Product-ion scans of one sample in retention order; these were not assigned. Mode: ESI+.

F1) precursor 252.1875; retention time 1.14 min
135.1004 (7), 149.0780 (28), 150.0857 (16), 151.0927 (8), 163.0944 (59), 164.1020 (66), 165.1115 (21), 175.1259 (6), 177.1096 (7), 178.1141 (7), 180.9289 (11), 191.1239 (11), 193.1395 (100), 194.1442 (11), 198.9334 (18), 216.9448 (11), 234.9561 (48), 235.1533 (9), 235.9546 (5), 252.1870 (28)

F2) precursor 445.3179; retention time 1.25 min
181.1385 (5), 223.1621 (4), 241.1754 (4), 255.1720 (5), 265.0833 (4), 293.0714 (4), 297.1270 (3), 353.2531 (23), 354.2545 (5), 395.2748 (48), 396.2787 (15), 409.2894 (10), 413.2871 (100), 414.2904 (22), 415.2873 (3), 427.2996 (17), 428.3034 (5), 445.3126 (11)

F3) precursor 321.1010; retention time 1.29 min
251.0554 (3), 259.0966 (100), 260.0995 (10), 263.0573 (5), 281.0884 (4)

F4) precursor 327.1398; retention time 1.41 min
148.9972 (7), 167.0127 (6), 182.0575 (8), 191.0425 (8), 217.0712 (7), 225.0391 (8), 233.0573 (20), 235.0688 (11), 245.0634 (6), 247.0744 (6), 249.1124 (72), 250.1144 (15), 251.0623 (30), 253.0764 (16), 258.0897 (6), 263.0682 (12), 263.9073 (8), 264.0672 (7), 265.0745 (9), 267.1035 (6), 269.0706 (10), 271.0854 (10), 275.0608 (10), 277.1052 (30), 281.0716 (15), 289.0800 (6), 293.0723 (13), 295.1200 (100), 296.1169 (15), 309.1326 (30), 310.1325 (7), 313.1015 (7), 325.1098 (6), 327.1436 (88)

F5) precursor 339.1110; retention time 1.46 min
149.0004 (4), 185.0211 (4), 233.0526 (5), 237.0426 (3), 251.0637 (8), 261.0768 (100), 262.0793 (15), 269.0715 (10), 293.0702 (5), 297.1277 (5), 321.0965 (23), 322.1002 (3)

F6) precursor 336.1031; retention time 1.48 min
148.9996 (21), 167.0087 (13), 175.0471 (4), 181.0266 (5), 185.0188 (13), 203.0452 (4), 215.0438 (6), 233.0513 (33), 234.0512 (4), 235.0649 (7), 237.0441 (11), 245.0485 (7), 249.0630 (18), 251.0618 (36), 252.0613 (4), 253.0766 (7), 258.0684 (11), 258.9004 (9), 259.0380 (4), 261.0757 (100), 263.0622 (11), 267.0767 (8), 269.0734 (47), 270.0773 (5), 275.0787 (4), 276.9067 (7), 279.0787 (4), 281.0731 (6), 293.0717 (9), 294.9160 (10), 295.0555 (9), 295.9228 (4), 297.1340 (18), 311.0792 (10), 312.9298 (8), 321.0967 (30)

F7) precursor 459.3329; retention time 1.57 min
195.1557 (3), 212.1816 (5), 237.1772 (5), 269.1913 (5), 367.2717 (19), 368.2751 (5), 409.2926 (56), 410.2942 (18), 427.3022 (100), 428.3040 (30), 459.3309 (12)

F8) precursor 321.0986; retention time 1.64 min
227.0411 (3), 239.0737 (3), 251.0583 (3), 259.0996 (83), 260.1001 (15), 281.0800 (3), 303.0842 (6), 321.0970 (100)

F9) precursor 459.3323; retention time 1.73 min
167.1619 (3), 195.1558 (5), 212.1806 (6), 237.1760 (5), 255.1879 (3), 269.1895 (5), 367.2722 (22), 368.2733 (5), 409.2942 (67), 410.2952 (16), 427.3046 (100), 428.3058 (26), 429.3075 (4), 459.3298 (15)

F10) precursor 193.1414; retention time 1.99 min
147.0191 (6), 149.0764 (9), 150.0869 (100), 151.0934 (48), 152.0953 (4), 163.0119 (5), 165.0298 (6), 174.0290 (8), 183.0385 (4), 193.1400 (5)

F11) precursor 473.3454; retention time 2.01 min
170.1200 (7), 195.1558 (3), 212.1821 (5), 237.1762 (5), 281.1869 (5), 283.2057 (7), 359.1743 (5), 381.2843 (21), 382.2890 (5), 423.3059 (59), 424.3098 (16), 425.3154 (4), 434.0391 (3), 441.3177 (100), 442.3212 (33), 443.3258 (5), 452.0658 (3), 473.3387 (17)

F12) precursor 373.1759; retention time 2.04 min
229.9254 (7), 318.8689 (11), 336.8747 (11), 346.8731 (5), 354.8845 (32), 355.8993 (9), 356.8814 (5), 373.1755 (100)

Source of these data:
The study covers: Streptomyces cattleya RLe1, Streptomyces mobaraensis RLe3, Streptomyces albospinus RLe7, Streptomyces lividans RLe9
Acquired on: micrOTOF-Q II
Preparation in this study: Colonies excised from agar after 96 h, extracted with 1 mL ACN:MeOH or ACN:water, with or without 0.1% formic acid, sonicated. UPLC C18 Kinetex, water/ACN gradient with formic acid, micrOTOF-QII positive ESI.
Study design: Endophytic Streptomyces, Kitasatospora and Coniochaeta strains from Lychnophora ericoides were grown alone and in pairwise co-cultures on solid medium. Extracts were analysed by LC-MS/MS and molecular networking to find metabolites induced by microbial interaction.
Medium: solid medium
Time: 96 hours
Study: Lychnophora ericoides Endophytes Coculture 02
